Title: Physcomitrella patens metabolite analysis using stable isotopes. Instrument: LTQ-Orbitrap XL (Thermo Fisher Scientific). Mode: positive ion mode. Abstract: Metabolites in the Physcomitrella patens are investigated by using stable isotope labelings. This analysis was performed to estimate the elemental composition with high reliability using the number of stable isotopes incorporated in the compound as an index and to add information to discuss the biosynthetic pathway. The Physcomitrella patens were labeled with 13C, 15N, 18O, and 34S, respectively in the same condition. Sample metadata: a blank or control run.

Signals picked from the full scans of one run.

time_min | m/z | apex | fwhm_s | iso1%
7.51 | 184.933 | 3.3e3 | 23 | -
7.51 | 338.254 | 3.3e3 | 118 | -
7.51 | 271.917 | 3.2e3 | 10 | -
7.51 | 198.907 | 3.2e3 | 10 | -
7.56 | 803.444 | 1.7e4 | 95 | 33
7.56 | 640.349 | 1.2e4 | 46 | -
7.56 | 505.276 | 1.2e4 | 54 | -
7.56 | 507.273 | 1.2e4 | 44 | -
7.56 | 397.222 | 9.8e3 | 36 | -
7.56 | 289.169 | 9.8e3 | 56 | -
7.56 | 669.364 | 8.7e3 | 67 | -
7.56 | 554.108 | 8.6e3 | 183 | -
7.56 | 208.058 | 8.3e3 | 30 | -
7.56 | 442.061 | 8.2e3 | 128 | -
7.56 | 167.032 | 8.1e3 | 25 | -
7.56 | 242.050 | 8.1e3 | 45 | -
7.56 | 129.097 | 8.1e3 | 59 | -
7.56 | 291.166 | 8.0e3 | 59 | -
7.56 | 579.130 | 7.3e3 | 149 | -
7.56 | 336.004 | 7.1e3 | 69 | -
7.56 | 660.165 | 6.9e3 | 126 | -
7.56 | 658.168 | 5.9e3 | 61 | -
7.56 | 243.047 | 5.7e3 | 43 | -
7.56 | 587.337 | 5.6e3 | 157 | -
7.56 | 721.383 | 5.6e3 | 51 | -
7.56 | 695.391 | 5.2e3 | 54 | -
7.56 | 478.257 | 5.2e3 | 33 | -
7.56 | 741.198 | 5.1e3 | 76 | -
7.56 | 687.184 | 4.8e3 | 123 | -
7.56 | 471.077 | 4.8e3 | 56 | -
7.56 | 446.055 | 4.5e3 | 134 | -
7.56 | 197.980 | 4.3e3 | 82 | -
7.56 | 586.311 | 4.3e3 | 20 | -
7.56 | 578.456 | 4.2e3 | 31 | -
7.56 | 200.978 | 4.0e3 | 15 | -
7.56 | 293.196 | 3.9e3 | 190 | -
7.56 | 133.927 | 3.7e3 | 268 | -
7.56 | 482.251 | 3.6e3 | 28 | -
7.56 | 662.162 | 3.5e3 | 43 | -
7.56 | 318.887 | 3.2e3 | 15 | -
